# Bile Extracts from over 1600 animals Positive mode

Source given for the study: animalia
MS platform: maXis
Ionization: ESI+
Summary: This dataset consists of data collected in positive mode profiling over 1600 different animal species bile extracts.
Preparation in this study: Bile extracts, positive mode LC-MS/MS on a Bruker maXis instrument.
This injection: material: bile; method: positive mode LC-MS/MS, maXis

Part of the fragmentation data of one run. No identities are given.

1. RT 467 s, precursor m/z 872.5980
146.9836 (46)
184.0749 (907)
185.0779 (40)
489.3530 (29)
529.2529 (17)
587.4261 (23)
627.4568 (20)
687.3025 (17)
687.5157 (754)
688.5191 (366)
689.5308 (999)
690.5369 (431)
691.5401 (109)
692.5407 (19)
751.4468 (13)
800.5826 (15)
810.5172 (21)
811.5082 (630)
812.5165 (326)
813.5237 (888)
814.5302 (395)
815.3769 (16)
815.5277 (105)
816.5333 (19)
856.5701 (13)
870.4080 (20)
870.5839 (397)
872.5971 (671)

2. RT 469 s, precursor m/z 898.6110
146.9809 (38)
184.0732 (999)
185.0769 (77)
627.4576 (33)
639.4992 (27)
657.5050 (104)
658.5020 (41)
711.5225 (33)
713.5263 (146)
714.5345 (58)
715.4539 (78)
715.5431 (305)
716.5483 (184)
717.5467 (73)
719.4979 (30)
781.4941 (53)
811.5123 (30)
836.5042 (29)
837.5211 (93)
838.4614 (29)
838.5273 (53)
839.5450 (310)
840.5474 (167)
841.5175 (59)
870.5528 (27)
896.5638 (45)
896.6048 (73)
898.6146 (246)

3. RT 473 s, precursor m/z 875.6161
125.0021 (14)
146.9847 (15)
184.0743 (999)
185.0778 (64)
627.4615 (18)
676.4520 (13)
687.5182 (37)
688.5186 (107)
689.4021 (11)
689.5270 (179)
690.5342 (86)
691.5385 (23)
751.4481 (22)
810.5231 (24)
811.5197 (28)
812.5109 (71)
813.5231 (131)
814.5228 (64)
815.5233 (24)
870.5796 (10)
871.5827 (42)
872.5963 (80)
873.5939 (49)
875.6218 (35)

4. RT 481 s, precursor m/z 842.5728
146.9824 (24)
184.0741 (999)
185.0801 (32)
655.4784 (44)
656.4884 (43)
657.3276 (11)
657.5038 (352)
658.3925 (20)
658.5078 (153)
659.5040 (217)
660.5022 (89)
661.4471 (15)
661.5021 (24)
779.4809 (27)
780.4865 (35)
781.3777 (19)
781.4971 (211)
782.5028 (119)
783.4958 (175)
784.4929 (77)
785.4917 (30)
838.5416 (10)
839.5212 (12)
839.5851 (11)
840.5758 (127)
842.5775 (99)

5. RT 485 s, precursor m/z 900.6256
146.9860 (52)
184.0736 (999)
185.0766 (79)
713.5295 (41)
714.4937 (30)
714.5339 (50)
715.4468 (32)
715.5424 (180)
716.5560 (115)
717.3565 (30)
717.5629 (745)
718.4650 (41)
718.5670 (348)
719.5541 (91)
720.5549 (32)
839.5279 (130)
840.4957 (52)
840.5556 (74)
841.5547 (554)
842.4495 (44)
842.5569 (330)
843.5080 (93)
843.5604 (116)
844.5421 (40)
897.5906 (35)
898.4662 (33)
898.6154 (107)
900.6320 (546)

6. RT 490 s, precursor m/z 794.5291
146.9826 (114)
184.0740 (285)
185.0770 (12)
277.2148 (13)
441.2375 (14)
479.2180 (12)
573.4883 (21)
589.4781 (12)
611.4628 (999)
612.4649 (411)
613.4757 (357)
614.4797 (90)
615.4929 (40)
735.4550 (527)
736.3189 (13)
736.4574 (214)
737.4669 (250)
738.4727 (74)
739.4805 (15)
794.5290 (187)

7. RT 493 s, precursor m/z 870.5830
146.9831 (37)
184.0737 (999)
185.0737 (45)
443.2529 (31)
655.4872 (31)
657.5084 (89)
658.5018 (41)
685.5019 (150)
686.5120 (62)
687.5197 (274)
688.5190 (106)
689.5180 (119)
690.5366 (39)
781.4897 (87)
782.4971 (41)
794.5190 (30)
808.5067 (29)
809.4952 (94)
810.5043 (47)
811.4972 (212)
812.4805 (75)
812.5199 (107)
813.5236 (96)
840.5011 (38)
840.5513 (53)
842.5562 (43)
868.5634 (35)
870.5767 (122)

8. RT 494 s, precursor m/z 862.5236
146.9816 (21)
184.0744 (999)
185.0789 (63)
611.4627 (185)
612.4676 (61)
613.4849 (36)
614.4674 (16)
657.4931 (31)
658.5090 (14)
675.5120 (14)
679.5021 (21)
681.4902 (16)
683.4844 (19)
683.5272 (22)
735.3494 (23)
735.4576 (151)
736.3683 (13)
736.4578 (70)
737.4625 (28)
738.4750 (21)
781.5062 (20)
794.5275 (138)
795.5298 (63)
796.5480 (54)
803.4888 (14)
805.4948 (14)
806.4852 (13)
807.5073 (13)

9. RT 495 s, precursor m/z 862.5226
125.0002 (14)
146.9836 (45)
184.0737 (999)
185.0736 (40)
611.4637 (204)
612.4699 (96)
613.4772 (28)
614.4790 (14)
615.4838 (14)
657.5029 (20)
675.5015 (15)
681.5151 (28)
683.4360 (18)
683.4962 (17)
683.5315 (17)
735.3212 (22)
735.4595 (200)
736.4596 (82)
737.4575 (42)
781.5063 (27)
794.5280 (164)
795.5383 (47)
796.5412 (58)
797.5620 (19)
798.5590 (26)
805.4644 (19)
840.5618 (17)
842.5695 (16)

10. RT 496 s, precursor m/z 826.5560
146.9838 (82)
184.0734 (999)
185.0793 (77)
611.4630 (76)
639.4886 (90)
640.4984 (87)
641.4856 (100)
642.4749 (41)
642.5127 (36)
643.4881 (250)
644.4955 (69)
645.5003 (60)
647.4831 (39)
657.5073 (70)
735.4554 (42)
736.4565 (36)
763.4902 (37)
764.4798 (39)
765.4763 (55)
767.4830 (142)
768.4747 (51)
769.5145 (35)
781.4979 (35)
782.4972 (34)
794.5257 (49)
822.5717 (34)
824.5687 (36)
826.5631 (69)

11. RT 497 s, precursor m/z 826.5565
146.9832 (80)
184.0739 (999)
185.0779 (66)
611.4593 (93)
637.4688 (32)
638.4783 (33)
639.4913 (111)
640.4889 (49)
641.4722 (122)
641.4987 (113)
642.4872 (59)
643.4885 (216)
644.4633 (56)
644.4978 (81)
645.4965 (37)
647.4818 (33)
655.4823 (45)
657.4960 (53)
735.4600 (62)
763.4956 (41)
764.4842 (43)
765.4802 (53)
767.4813 (126)
768.4866 (56)
794.5286 (47)
822.5646 (37)
824.5731 (47)
826.5627 (59)

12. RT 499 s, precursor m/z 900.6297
146.9818 (52)
184.0745 (366)
517.3794 (37)
612.4620 (19)
615.4478 (30)
657.4992 (22)
714.5443 (20)
715.3821 (21)
715.5447 (999)
716.3920 (27)
716.5513 (426)
717.5633 (700)
718.5666 (355)
719.5706 (101)
720.5744 (20)
735.4605 (31)
781.5009 (30)
795.5245 (22)
839.5396 (827)
840.4023 (48)
840.5424 (363)
841.3184 (22)
841.5563 (691)
842.5587 (312)
843.5677 (89)
844.5864 (20)
898.6165 (522)
900.6253 (455)

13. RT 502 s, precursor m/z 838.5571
146.9833 (92)
184.0749 (490)
185.0765 (41)
293.2126 (15)
443.2533 (11)
469.2729 (16)
495.2192 (13)
611.4755 (16)
612.4744 (12)
633.4991 (17)
653.4821 (11)
655.2698 (15)
655.4907 (999)
656.4944 (435)
657.3276 (11)
657.5046 (440)
658.5083 (136)
659.5118 (41)
715.5488 (14)
735.4533 (20)
777.4730 (14)
779.4846 (673)
780.4869 (288)
781.4984 (359)
782.5027 (118)
783.4994 (25)
836.5878 (12)
838.5576 (357)

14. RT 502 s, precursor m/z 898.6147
146.9838 (39)
184.0749 (190)
495.4012 (16)
517.3914 (49)
615.4540 (27)
616.4534 (19)
641.3799 (20)
655.4924 (19)
715.3065 (17)
715.5474 (999)
716.5517 (455)
717.5602 (368)
718.5638 (102)
719.5606 (30)
735.4594 (16)
779.4761 (20)
794.5318 (20)
837.5416 (17)
838.5591 (35)
839.3763 (38)
839.5415 (877)
840.3743 (15)
840.5450 (395)
841.3692 (20)
841.5510 (308)
842.5533 (104)
843.5346 (23)
898.6135 (518)

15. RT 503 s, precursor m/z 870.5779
146.9830 (142)
184.0737 (999)
185.0779 (58)
655.4881 (144)
656.4900 (78)
657.5059 (79)
685.5001 (172)
686.5146 (90)
687.5139 (674)
688.5167 (220)
689.5289 (125)
715.5410 (136)
716.5466 (60)
717.5583 (57)
779.4803 (151)
780.5031 (49)
799.5696 (59)
809.5030 (109)
810.5096 (68)
811.5118 (415)
812.5168 (174)
813.5126 (111)
838.5331 (92)
839.4860 (62)
839.5585 (106)
840.5651 (94)
868.5764 (63)
870.5886 (181)

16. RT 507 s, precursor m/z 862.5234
146.9815 (42)
184.0757 (999)
185.0764 (44)
264.2682 (28)
611.4656 (225)
612.4648 (117)
613.4793 (36)
615.4932 (60)
681.5075 (49)
683.5259 (31)
735.4539 (218)
736.4582 (111)
737.4044 (32)
737.4742 (72)
738.4869 (29)
739.4915 (50)
761.4701 (28)
779.4954 (29)
794.5319 (112)
795.5366 (71)
796.5502 (44)
797.5397 (46)
798.5599 (65)
799.5374 (30)
803.4677 (31)
805.4943 (29)
807.4789 (41)
839.5531 (44)

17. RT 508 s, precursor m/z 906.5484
184.0741 (999)
185.0751 (42)
226.9496 (36)
611.4554 (33)
637.4689 (31)
655.4878 (341)
656.4109 (31)
656.4935 (149)
657.4423 (47)
657.4951 (136)
687.5098 (42)
688.5110 (35)
718.5674 (37)
779.3397 (33)
779.4828 (308)
780.4947 (114)
781.5010 (128)
782.5040 (51)
794.5469 (46)
838.5516 (278)
839.5692 (163)
840.5725 (147)
841.5620 (32)
842.5612 (32)
843.5809 (49)
849.4874 (33)
849.5354 (32)
902.6294 (49)

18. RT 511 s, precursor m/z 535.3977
110.0037 (33)
148.0092 (42)
184.0748 (67)
195.0988 (201)
242.8469 (49)
251.1203 (101)
252.1297 (58)
282.2802 (39)
341.2847 (47)
343.8428 (33)
368.2449 (35)
535.3975 (999)

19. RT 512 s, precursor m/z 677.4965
184.0265 (47)
184.0739 (486)
186.1346 (25)
200.9132 (29)
200.9548 (228)
226.9489 (28)
294.1298 (31)
313.2768 (47)
314.2824 (43)
335.2128 (36)
336.9316 (46)
338.3280 (37)
339.2491 (28)
365.2214 (168)
366.2210 (50)
392.2834 (30)
421.2632 (110)
422.2629 (45)
507.3226 (30)
507.3716 (92)
577.2847 (50)
577.3969 (130)
674.4739 (26)
675.4909 (57)
677.4944 (999)

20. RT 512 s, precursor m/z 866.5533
184.0749 (999)
185.0778 (76)
611.4603 (127)
612.4642 (81)
613.4832 (181)
615.4818 (119)
616.5020 (74)
655.4962 (87)
681.5078 (110)
683.5135 (143)
684.5172 (88)
687.5186 (452)
688.5172 (112)
735.4605 (109)
736.4262 (74)
736.4639 (77)
737.4796 (175)
738.4688 (108)
739.4778 (117)
740.4810 (79)
779.4861 (69)
796.5376 (159)
798.5600 (153)
799.5687 (103)
807.5105 (137)
809.4888 (83)
811.5042 (256)
812.5154 (96)

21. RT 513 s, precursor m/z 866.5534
184.0736 (999)
185.0793 (98)
611.4456 (76)
612.4661 (73)
613.4764 (158)
614.4474 (62)
615.4948 (135)
655.4805 (82)
683.5152 (147)
684.5162 (60)
685.4992 (64)
687.5192 (401)
735.4507 (86)
736.4642 (88)
737.4780 (171)
738.4736 (93)
739.4893 (166)
740.4894 (73)
779.4719 (67)
795.5356 (67)
796.5458 (124)
797.5524 (91)
798.5558 (149)
799.5756 (70)
807.5076 (94)
811.4077 (62)
811.5184 (236)
839.5506 (63)

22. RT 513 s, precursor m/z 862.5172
146.9830 (68)
184.0741 (999)
185.0711 (57)
611.3907 (51)
611.4663 (183)
612.4773 (58)
613.4710 (130)
615.4902 (48)
639.4974 (30)
655.4769 (47)
681.4719 (35)
681.5159 (42)
683.5276 (59)
735.4590 (190)
736.4622 (103)
737.4723 (147)
738.4728 (52)
739.4842 (61)
740.4922 (48)
794.5292 (141)
796.5345 (141)
797.5289 (34)
798.5449 (85)
799.5149 (41)
805.4957 (33)
807.4414 (37)
807.5186 (36)
838.5657 (32)

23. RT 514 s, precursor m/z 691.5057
97.1032 (20)
158.9655 (20)
184.0737 (999)
185.0478 (22)
185.0775 (73)
187.0748 (25)
200.9429 (28)
226.9512 (39)
233.0663 (19)
251.0880 (38)
252.0889 (31)
269.0550 (22)
269.0916 (51)
308.1501 (26)
341.3035 (31)
351.2144 (66)
353.2333 (21)
407.2067 (20)
459.2769 (21)
519.2848 (28)
560.2418 (20)
624.3093 (21)
631.4164 (33)
632.4684 (18)
633.4534 (20)
689.4492 (21)
689.5007 (56)
691.5143 (328)

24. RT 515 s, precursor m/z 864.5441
146.9820 (105)
184.0746 (999)
611.4665 (245)
612.4669 (97)
613.4727 (219)
614.4710 (55)
614.4981 (55)
615.4690 (92)
615.4922 (106)
655.4865 (60)
681.5063 (74)
683.5244 (141)
684.5076 (49)
735.4587 (135)
736.4576 (115)
737.4830 (336)
738.4808 (89)
739.4855 (124)
740.5103 (47)
779.4708 (64)
794.5356 (115)
795.5381 (52)
796.5458 (180)
797.5592 (55)
798.5478 (127)
799.5688 (50)
807.4739 (47)
807.5222 (58)

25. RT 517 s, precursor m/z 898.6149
184.0748 (999)
185.0742 (67)
226.9500 (66)
305.9789 (117)
613.4842 (74)
615.4489 (74)
655.4748 (113)
656.5019 (66)
712.5605 (70)
713.5367 (218)
715.5378 (838)
716.5528 (308)
717.4653 (71)
717.5576 (372)
718.5603 (173)
737.4729 (97)
779.4849 (72)
794.5306 (72)
837.4708 (66)
837.5404 (85)
838.5482 (131)
839.3613 (73)
839.5471 (872)
840.5296 (277)
841.5509 (399)
842.5685 (182)
843.5512 (90)
898.6193 (388)

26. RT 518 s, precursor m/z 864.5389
146.9865 (58)
184.0723 (999)
185.0808 (98)
611.4535 (172)
612.4680 (74)
613.4783 (499)
614.4781 (140)
615.4882 (126)
616.5056 (51)
681.4626 (53)
681.5117 (80)
683.5253 (50)
735.4564 (135)
736.4520 (101)
737.3939 (120)
737.4726 (427)
738.4791 (155)
739.4772 (196)
794.5293 (158)
796.4139 (56)
796.5416 (321)
797.4601 (55)
797.5450 (191)
798.5604 (187)
799.5676 (66)
806.5178 (50)
807.4584 (64)
807.4973 (73)

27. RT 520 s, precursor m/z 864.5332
146.9821 (74)
184.0732 (999)
185.0776 (141)
226.9507 (61)
611.4562 (162)
612.4579 (92)
613.4794 (417)
614.4054 (59)
614.4880 (190)
615.4976 (137)
655.4799 (57)
681.5091 (70)
683.5133 (85)
735.4529 (241)
736.4612 (122)
737.4669 (616)
738.4742 (280)
739.4894 (251)
740.4866 (60)
794.5192 (81)
795.5322 (65)
796.5467 (445)
797.5499 (169)
798.5594 (156)
799.5685 (53)
805.4938 (71)
807.5107 (87)
862.5683 (54)

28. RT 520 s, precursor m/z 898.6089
146.9815 (166)
184.0741 (999)
185.0782 (171)
226.9534 (85)
305.9822 (123)
655.4987 (93)
713.5228 (109)
714.5319 (95)
715.5374 (460)
716.5587 (242)
717.4796 (107)
717.5546 (283)
718.5413 (85)
718.5787 (113)
737.4714 (101)
779.4817 (130)
780.5015 (89)
837.5322 (187)
838.5229 (90)
838.5609 (106)
839.4761 (164)
839.5558 (433)
840.5381 (297)
841.5213 (193)
841.5615 (280)
842.5604 (159)
896.5965 (78)
898.6150 (243)

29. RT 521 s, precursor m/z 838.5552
146.9851 (45)
184.0730 (427)
185.0799 (41)
226.9513 (33)
362.9161 (20)
495.2133 (26)
653.3724 (25)
653.4711 (237)
654.4759 (111)
655.2917 (22)
655.4882 (999)
656.3654 (36)
656.4907 (363)
657.5045 (243)
658.5083 (74)
659.5103 (31)
737.4703 (22)
777.3436 (31)
777.4696 (140)
778.4680 (55)
779.4845 (608)
780.4866 (231)
781.4982 (166)
782.5052 (44)
783.4964 (25)
836.5349 (38)
836.5851 (31)
838.5606 (248)

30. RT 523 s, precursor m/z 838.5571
146.9821 (117)
184.0311 (34)
184.0743 (483)
185.0746 (37)
200.9539 (29)
226.9541 (59)
613.4732 (22)
639.4800 (25)
652.4891 (26)
653.4708 (244)
654.4764 (143)
655.4871 (999)
656.4930 (411)
657.4985 (236)
658.4315 (21)
658.5086 (64)
659.4997 (27)
777.4674 (249)
778.4669 (117)
779.2520 (22)
779.3494 (28)
779.4775 (596)
780.4862 (265)
781.4981 (157)
782.4976 (60)
783.5191 (21)
836.5397 (70)
838.5576 (228)

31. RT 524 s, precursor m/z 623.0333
200.9487 (70)
267.9385 (111)
268.9903 (70)
288.9394 (75)
289.9474 (86)
331.9533 (122)
333.0097 (99)
351.9639 (106)
353.9501 (79)
373.9709 (93)
393.9720 (271)
395.9452 (85)
413.9755 (181)
414.9540 (111)
415.9685 (149)
416.9634 (69)
455.9822 (194)
457.9752 (74)
465.2281 (74)
475.9933 (179)
477.9782 (293)
478.9814 (116)
539.9184 (133)
540.0038 (999)
541.0110 (71)
558.0167 (363)
559.0260 (88)
623.0301 (760)

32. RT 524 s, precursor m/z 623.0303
200.9560 (77)
250.9079 (80)
269.9407 (82)
275.1970 (89)
289.9395 (82)
290.9305 (107)
292.9281 (106)
297.2734 (87)
309.9469 (78)
331.9450 (176)
333.9458 (76)
351.9492 (79)
353.9492 (96)
373.9638 (79)
393.9674 (322)
413.9730 (221)
415.9658 (205)
416.9584 (70)
455.9932 (230)
457.9634 (80)
475.9138 (127)
476.0001 (229)
477.9869 (321)
478.9771 (124)
540.0062 (999)
541.0059 (149)
558.0101 (309)
623.0378 (966)

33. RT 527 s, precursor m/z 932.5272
146.9827 (52)
184.0733 (999)
216.9265 (38)
226.9537 (61)
378.9123 (48)
456.8385 (46)
462.8798 (48)
611.4706 (87)
613.4766 (329)
614.4852 (136)
615.4962 (86)
735.4553 (60)
736.4465 (40)
737.4728 (396)
738.3805 (60)
738.4799 (241)
739.4816 (70)
747.5168 (42)
751.4178 (39)
796.5556 (404)
797.4648 (65)
797.5587 (128)
798.4456 (38)
798.5647 (170)
824.5566 (54)
871.5247 (52)
928.6501 (77)
929.6332 (55)

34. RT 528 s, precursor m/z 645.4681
123.1310 (44)
132.9726 (45)
184.0766 (75)
200.9573 (48)
216.9197 (58)
313.2752 (66)
314.2617 (54)
333.0819 (51)
333.2042 (145)
334.1816 (44)
334.2079 (88)
335.2151 (81)
389.2227 (196)
391.2474 (59)
645.4725 (999)

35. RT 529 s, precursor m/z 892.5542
184.0737 (999)
185.0811 (118)
226.9525 (150)
264.2579 (72)
305.9726 (79)
352.9213 (86)
420.8789 (90)
639.4311 (100)
639.4960 (280)
640.4928 (108)
641.4246 (133)
641.5078 (224)
642.4838 (184)
642.5271 (186)
653.4668 (85)
713.5358 (72)
763.4899 (152)
764.4840 (106)
765.4988 (319)
766.4912 (165)
767.4916 (78)
796.5516 (121)
822.5590 (150)
823.5288 (117)
824.4403 (72)
824.5328 (249)
824.5756 (326)
825.5869 (181)

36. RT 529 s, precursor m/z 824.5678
146.9839 (270)
164.9952 (37)
184.0259 (39)
184.0746 (858)
185.0761 (85)
226.9468 (47)
485.3679 (65)
587.4644 (35)
601.5264 (55)
613.4464 (40)
637.4673 (82)
638.4761 (68)
639.4970 (699)
640.4227 (56)
640.4945 (354)
641.2910 (37)
641.5011 (999)
642.5005 (462)
643.4756 (73)
643.5172 (89)
761.4778 (47)
763.4846 (243)
764.4971 (170)
765.4893 (653)
766.4899 (254)
767.4922 (105)
822.5577 (90)
824.5566 (343)

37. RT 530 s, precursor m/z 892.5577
165.0934 (142)
184.0741 (999)
185.0791 (126)
264.2684 (194)
282.2834 (98)
305.9771 (80)
429.3727 (367)
430.3742 (141)
447.3504 (283)
548.5402 (114)
639.4792 (218)
640.5001 (126)
641.3915 (89)
641.5005 (299)
642.5306 (145)
711.5228 (81)
763.4634 (159)
763.4942 (144)
765.5080 (393)
766.4696 (232)
766.5104 (161)
822.5600 (157)
823.5681 (105)
824.4698 (100)
824.5825 (564)
825.5381 (216)
825.5771 (229)
826.5884 (125)

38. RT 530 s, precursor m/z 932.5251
184.0741 (520)
226.9145 (33)
226.9470 (40)
469.3606 (170)
470.3801 (62)
485.1847 (40)
485.3571 (999)
486.3605 (410)
487.3539 (40)
611.4664 (60)
613.4245 (83)
613.4853 (160)
614.4103 (34)
614.4778 (115)
615.4775 (44)
735.4700 (50)
737.4820 (218)
738.4869 (126)
739.4852 (66)
746.5922 (33)
763.4996 (45)
794.5402 (41)
796.4808 (53)
796.5523 (216)
797.4855 (51)
797.5441 (80)
798.5583 (41)
824.5776 (35)

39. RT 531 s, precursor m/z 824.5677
146.9828 (225)
184.0753 (510)
185.0821 (53)
226.9554 (28)
261.2176 (28)
481.2274 (44)
485.3639 (43)
601.5186 (32)
602.5205 (27)
623.4932 (25)
637.4849 (76)
638.4749 (64)
639.4902 (464)
640.5014 (238)
641.4992 (999)
642.3716 (29)
642.5080 (406)
643.5058 (110)
644.5147 (25)
645.5044 (24)
761.4741 (30)
763.4910 (258)
764.4827 (87)
765.4971 (657)
766.5070 (252)
767.4814 (82)
822.5726 (86)
824.5773 (325)

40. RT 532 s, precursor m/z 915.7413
106.0647 (30)
125.0024 (43)
184.0759 (451)
200.9517 (67)
216.9185 (33)
226.9445 (53)
352.8994 (42)
378.9129 (45)
469.2379 (39)
469.3633 (999)
470.3631 (313)
471.3359 (32)
613.4780 (40)
641.5182 (42)
655.4822 (49)
730.5457 (34)
731.5558 (56)
737.4498 (45)
737.5665 (30)
766.4693 (29)
796.5128 (38)
796.5523 (52)
824.5790 (36)
896.5218 (42)
912.5961 (33)
912.6487 (81)
913.5704 (33)
913.6249 (32)

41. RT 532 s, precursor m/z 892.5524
146.9821 (115)
184.0743 (999)
185.0774 (282)
216.9292 (98)
226.9500 (107)
264.2658 (232)
305.9817 (129)
429.3705 (97)
447.3410 (341)
601.4980 (105)
639.4842 (209)
640.4894 (215)
641.5112 (616)
642.4859 (180)
642.5176 (249)
643.4536 (97)
643.5317 (112)
763.4975 (257)
765.4968 (558)
766.4032 (118)
766.4867 (240)
822.5220 (145)
823.5816 (134)
824.4467 (115)
824.5569 (638)
825.5108 (97)
825.5900 (409)
826.5745 (115)

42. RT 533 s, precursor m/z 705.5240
149.1351 (27)
158.9645 (112)
164.0132 (23)
184.0763 (173)
200.9498 (67)
201.9632 (26)
226.9505 (216)
251.0792 (23)
265.1401 (60)
276.0692 (38)
294.9404 (29)
302.9926 (26)
312.9968 (23)
341.2955 (27)
362.9150 (27)
365.1725 (52)
365.2254 (169)
366.2257 (33)
367.2188 (42)
421.2565 (81)
535.3882 (70)
536.3916 (35)
605.4183 (72)
606.4467 (40)
702.5077 (32)
702.5714 (24)
703.5085 (142)
705.5275 (999)

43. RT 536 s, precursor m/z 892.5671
146.9827 (200)
184.0757 (999)
185.0743 (119)
200.9493 (81)
226.9544 (168)
305.9779 (172)
447.3409 (187)
448.3383 (101)
613.4790 (119)
638.4874 (85)
639.4878 (288)
640.4987 (130)
641.5153 (767)
642.4914 (381)
643.5145 (96)
711.5303 (80)
738.4326 (106)
763.4935 (101)
765.4040 (161)
765.4935 (767)
766.5126 (396)
767.5106 (85)
822.5577 (165)
823.5679 (86)
824.5719 (774)
825.5898 (465)
826.5618 (168)
826.6316 (82)

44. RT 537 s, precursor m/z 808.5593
146.9846 (38)
158.9683 (33)
184.0734 (999)
185.0771 (108)
186.0779 (101)
200.9605 (31)
336.9315 (23)
467.0958 (22)
469.3293 (27)
469.3678 (32)
611.4688 (34)
613.4816 (120)
625.4805 (143)
626.4541 (30)
626.4888 (25)
627.4737 (32)
639.4875 (40)
641.4738 (53)
641.5120 (65)
642.5116 (25)
737.4662 (70)
738.4503 (28)
738.4916 (37)
749.4655 (64)
751.4776 (24)
763.4208 (22)
766.4904 (23)
796.5509 (54)

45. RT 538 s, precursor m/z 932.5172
104.1127 (79)
125.0058 (71)
158.9700 (83)
164.9984 (79)
184.0756 (999)
216.9141 (122)
226.9509 (323)
310.9173 (94)
336.9244 (78)
362.9170 (103)
422.8846 (76)
462.8750 (125)
613.4032 (108)
613.4856 (571)
614.4891 (90)
615.5005 (106)
735.4619 (106)
736.4659 (73)
737.4727 (496)
738.4834 (153)
739.4738 (214)
796.5461 (477)
797.5029 (121)
797.5339 (108)
798.4621 (73)
798.5593 (224)
824.5787 (112)
930.5924 (71)

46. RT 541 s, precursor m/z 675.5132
95.0859 (29)
184.0743 (209)
185.0801 (33)
200.9020 (55)
200.9493 (464)
226.9555 (40)
335.0082 (31)
335.2157 (138)
336.1895 (30)
336.9186 (89)
341.3025 (34)
391.1961 (47)
391.2336 (81)
392.2151 (29)
392.2599 (34)
535.3901 (43)
673.4738 (52)
675.5146 (999)

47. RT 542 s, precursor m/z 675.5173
117.0620 (18)
128.9546 (30)
184.0740 (145)
200.9546 (407)
216.8929 (20)
216.9240 (26)
226.9565 (26)
259.1989 (18)
335.1433 (19)
335.2176 (255)
336.1990 (22)
336.8816 (17)
336.9290 (70)
338.3172 (19)
341.2908 (17)
341.3153 (28)
342.2928 (24)
347.1106 (17)
365.2130 (24)
369.1221 (17)
391.2518 (62)
535.4030 (29)
575.4290 (17)
591.4320 (21)
657.5296 (31)
673.4660 (30)
673.5173 (49)
675.5158 (999)

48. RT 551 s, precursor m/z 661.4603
161.0665 (35)
162.0690 (33)
179.0710 (83)
197.0766 (36)
207.0659 (54)
225.0765 (599)
226.0808 (57)
226.9516 (48)
252.8795 (39)
262.2530 (34)
265.0706 (36)
377.1920 (55)
437.2218 (36)
489.3159 (123)
490.3289 (53)
546.3690 (38)
547.3953 (34)
549.2835 (51)
549.3400 (162)
550.3361 (48)
601.3309 (50)
601.4198 (115)
602.4213 (99)
603.4467 (49)
658.5048 (217)
659.4384 (42)
659.5095 (157)
661.4620 (999)

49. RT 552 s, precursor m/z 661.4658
105.0748 (48)
158.9715 (135)
179.0743 (75)
189.0516 (47)
197.0781 (54)
200.9530 (134)
207.0696 (158)
225.0369 (57)
225.0766 (919)
227.0760 (43)
305.1141 (41)
321.2413 (53)
351.2487 (72)
377.1788 (48)
378.2786 (44)
405.2620 (64)
437.2186 (125)
438.2144 (41)
489.3190 (177)
546.3779 (91)
547.3811 (61)
549.3363 (115)
601.4453 (150)
602.4427 (76)
614.4853 (53)
658.5038 (349)
659.5090 (401)
661.4564 (999)

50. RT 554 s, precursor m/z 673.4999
97.1059 (30)
133.0872 (30)
135.0080 (34)
146.9781 (34)
178.1192 (31)
200.9516 (106)
216.9234 (28)
226.9420 (48)
282.1708 (28)
317.9988 (29)
333.1124 (30)
333.1628 (80)
333.2008 (417)
334.2028 (78)
336.9406 (46)
341.3040 (97)
343.2139 (33)
387.1508 (33)
389.1699 (63)
389.2247 (246)
390.2316 (38)
391.1896 (36)
535.3728 (30)
670.4878 (36)
671.3956 (53)
671.4518 (123)
671.4934 (106)
673.4941 (999)

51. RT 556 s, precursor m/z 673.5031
121.0633 (62)
147.1237 (55)
200.9550 (329)
263.9267 (48)
331.1855 (600)
332.1825 (80)
333.1158 (52)
333.1965 (307)
335.2128 (53)
336.9130 (94)
341.2950 (100)
342.3048 (53)
384.8611 (59)
387.2090 (143)
389.2316 (126)
491.3470 (49)
671.3785 (164)
671.4763 (924)
673.4996 (999)
